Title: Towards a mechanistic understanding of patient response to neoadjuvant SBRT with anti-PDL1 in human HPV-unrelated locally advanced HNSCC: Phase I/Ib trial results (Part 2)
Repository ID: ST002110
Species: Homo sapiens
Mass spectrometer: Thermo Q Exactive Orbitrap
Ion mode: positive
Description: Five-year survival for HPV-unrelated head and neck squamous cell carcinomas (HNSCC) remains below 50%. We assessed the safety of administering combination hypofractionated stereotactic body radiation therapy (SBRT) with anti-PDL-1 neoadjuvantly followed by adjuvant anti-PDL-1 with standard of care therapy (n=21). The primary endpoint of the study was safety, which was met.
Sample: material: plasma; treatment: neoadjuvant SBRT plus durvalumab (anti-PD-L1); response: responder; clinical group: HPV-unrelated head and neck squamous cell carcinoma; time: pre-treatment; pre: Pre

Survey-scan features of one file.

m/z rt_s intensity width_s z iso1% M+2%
118.527 112 5.3e4 6 - - -
81.045 112 2.9e5 11 - - -
341.243 112 2.3e5 2 - - -
294.242 112 2.3e5 2 - - -
212.164 112 2.2e5 2 - - -
312.253 112 1.3e5 2 - - -
127.112 112 1.2e5 4 - - -
328.248 112 1.1e5 1 - - -
210.127 112 1.1e5 7 - - -
136.062 112 1.0e5 4 - - -
327.992 112 9.8e4 5 - - -
194.154 112 8.8e4 6 - - -
171.099 112 8.6e4 7 - - -
526.376 112 6.6e4 8 - - -
375.321 112 5.8e4 1 - - -
207.159 112 5.5e4 3 - - -
223.169 112 4.9e4 1 - - -
103.086 112 4.6e4 2 - - -
235.169 112 4.5e4 3 - - -
83.042 112 3.9e4 4 - - -
318.657 113 4.0e5 4 2 26 -
296.146 113 3.5e5 3 2 31 -
306.152 113 2.2e5 2 2 21 -
589.234 113 1.5e5 4 - - -
340.212 113 9.9e4 1 - - -
104.107 113 9.7e4 4 - - -
176.070 113 9.0e4 2 - - -
295.648 113 8.9e4 3 - - -
307.149 113 8.2e4 4 - - -
92.503 113 7.8e4 4 - - -
124.999 113 7.7e4 2 - - -
121.023 113 5.9e4 2 - - -
330.263 113 5.7e4 2 - - -
83.085 113 5.7e4 5 - - -
319.656 113 4.6e4 2 - - -
83.081 113 4.4e4 6 - - -
97.065 113 3.8e4 2 - - -
82.997 113 3.6e4 7 - - -
108.517 113 3.1e4 2 - - -
325.248 113 3.1e5 2 1 27 -
210.185 113 2.0e5 2 - - -
95.060 113 1.6e5 11 - - -
588.235 113 1.4e5 4 - - -
590.233 113 1.3e5 4 1 50 31
598.264 113 1.3e5 3 - - -
525.799 113 1.2e5 3 - - -
164.136 113 1.0e5 3 - - -
180.159 113 9.0e4 2 - - -
230.175 113 8.7e4 1 - - -
368.020 113 8.5e4 4 - - -
706.335 113 8.1e4 3 - - -
136.112 113 8.1e4 7 - - -
417.284 113 6.4e4 2 - - -
86.096 113 6.2e4 5 - - -
299.269 113 6.2e4 2 - - -
600.262 113 6.2e4 3 - - -
586.235 113 4.5e4 3 - - -
502.347 113 4.4e4 3 - - -
601.264 113 4.2e4 2 - - -
127.075 113 4.1e4 4 - - -
185.114 113 1.3e5 2 - - -
89.060 113 1.3e5 7 - - -
626.353 114 2.7e5 3 1 41 78
114.516 114 9.4e4 4 - - -
213.185 114 4.3e4 3 - - -
90.507 114 3.9e5 2 - - -
298.146 114 3.8e5 4 2 32 -
184.073 114 3.2e5 4 - - -
524.299 114 2.8e5 3 2 105 -
301.284 114 2.6e5 2 - - -
643.379 114 2.5e5 2 1 53 -
113.517 114 2.1e5 1 - - -
189.979 114 1.8e5 1 - - -
228.195 114 1.8e5 2 - - -
599.263 114 1.3e5 4 - - -
841.340 114 7.6e4 4 1 51 -
772.466 114 5.3e4 3 2 139 -
105.042 114 1.5e5 10 - - -
302.214 114 1.4e5 1 - - -
231.251 114 1.1e5 1 - - -
133.960 114 7.0e4 5 - - -
288.289 114 6.7e4 2 - - -
240.232 114 6.0e4 2 - - -
401.763 114 5.9e4 7 - - -
299.644 114 5.7e4 2 - - -
132.055 114 5.0e4 9 - - -
71.072 114 4.5e4 5 - - -
79.498 114 4.4e4 4 - - -
125.071 114 4.2e4 4 - - -
149.060 114 3.2e4 2 - - -
646.415 115 2.0e5 2 1 46 -
363.216 115 1.9e5 2 - - -
121.966 115 1.4e5 6 - - -
123.964 115 6.3e4 7 - - -
534.295 115 5.8e4 4 - - -
466.329 115 5.0e4 6 - - -
145.127 115 4.4e4 5 - - -
160.996 115 1.7e5 5 - - -
140.011 115 1.4e5 2 - - -
272.258 115 1.3e5 1 - - -
98.984 115 1.3e5 3 - - -
813.683 115 1.1e5 3 - - -
102.066 115 9.8e4 6 - - -
706.537 115 8.8e4 5 - - -
676.546 115 7.9e4 10 - - -
216.195 115 7.4e4 2 - - -
148.987 115 6.4e4 4 - - -
408.247 115 6.3e4 4 - - -
186.987 115 5.9e4 2 - - -
417.336 115 5.7e4 2 - - -
785.651 115 5.6e4 6 - - -
686.567 115 5.5e4 3 - - -
144.837 115 5.0e4 4 - - -
129.127 115 4.0e4 2 - - -
591.261 115 3.8e4 3 - - -
119.014 115 2.9e4 2 - - -
244.190 115 3.5e5 2 - - -
200.164 115 1.5e5 2 - - -
368.279 115 1.4e5 1 - - -
356.279 115 8.3e4 1 - - -
200.237 115 7.4e4 2 - - -
478.331 115 5.7e4 5 - - -
757.621 115 4.6e4 4 - - -
226.180 116 3.8e5 2 1 17 -
466.315 116 2.5e5 2 1 26 -
344.279 116 2.2e5 2 1 22 -
558.291 116 9.7e4 1 - - -
504.342 116 2.7e4 2 - - -
512.334 116 3.2e5 3 1 29 -
450.321 116 3.1e5 3 - - -
122.096 116 1.5e5 3 - - -
448.305 116 1.2e5 2 - - -
347.221 116 1.1e5 2 - - -
255.206 116 1.1e5 4 - - -
483.342 116 8.5e4 1 - - -
214.253 116 5.7e4 2 - - -
311.152 116 5.5e4 4 - - -
362.217 116 5.3e4 2 - - -
196.024 116 4.4e4 4 - - -
544.337 117 3.5e5 3 1 34 -
290.140 117 2.1e5 2 2 32 -
732.554 117 2.1e5 5 1 47 20
343.285 117 1.6e5 4 - - -
432.310 117 1.6e5 2 - - -
414.299 117 1.2e5 2 - - -
129.958 117 8.1e4 6 - - -
83.038 117 3.8e4 4 - - -
158.998 117 3.9e5 5 - - -
91.006 117 3.0e5 2 - - -
756.553 117 2.6e5 4 1 58 -
675.543 117 2.0e5 6 - - -
310.154 117 1.6e5 2 2 47 -
186.131 117 1.5e5 5 - - -
104.959 117 1.4e5 6 - - -
330.245 117 1.4e5 2 - - -
834.600 117 9.8e4 4 1 46 -
131.962 117 9.3e4 2 - - -
689.558 117 7.6e4 5 1 56 -
89.068 117 5.8e4 2 - - -
558.261 117 5.5e4 6 - - -
538.307 117 5.2e4 4 - - -
655.914 117 5.1e4 3 - - -
794.605 117 5.0e4 2 - - -
584.277 117 4.5e4 3 - - -
83.040 117 4.4e4 2 - - -
744.552 117 4.0e4 5 - - -
746.602 117 3.9e4 3 - - -
228.268 117 3.7e4 1 - - -
338.341 117 2.9e4 5 - - -
102.074 117 2.7e4 3 - - -
655.414 117 2.2e4 3 - - -
370.295 117 3.4e5 2 - - -
808.584 117 2.7e5 5 1 42 -
731.605 117 2.1e5 5 1 41 -
806.569 117 1.8e5 2 1 47 -
812.616 117 1.6e5 4 1 42 -
289.641 117 1.6e5 4 - - -
729.590 117 1.5e5 2 1 38 -
401.264 117 1.5e5 4 - - -
400.764 117 1.3e5 2 - - -
810.597 117 1.2e5 2 1 31 -
510.355 117 8.8e4 4 - - -
796.620 117 8.3e4 3 - - -
814.686 117 7.8e4 2 - - -
730.537 117 7.5e4 4 - - -
766.573 117 7.1e4 8 1 68 -
135.117 117 6.5e4 2 - - -
213.196 117 6.4e4 2 - - -
724.527 117 6.0e4 2 - - -
408.748 117 6.0e4 3 - - -
781.555 117 5.9e4 5 - - -
768.553 117 5.4e4 3 - - -
186.009 117 5.2e4 3 - - -
746.568 117 4.7e4 3 - - -
759.630 117 4.4e4 4 - - -
151.111 117 4.3e4 3 - - -
707.540 117 3.8e4 4 - - -
184.068 117 3.7e4 3 - - -
686.568 117 3.6e4 2 - - -
750.542 117 2.9e4 3 - - -
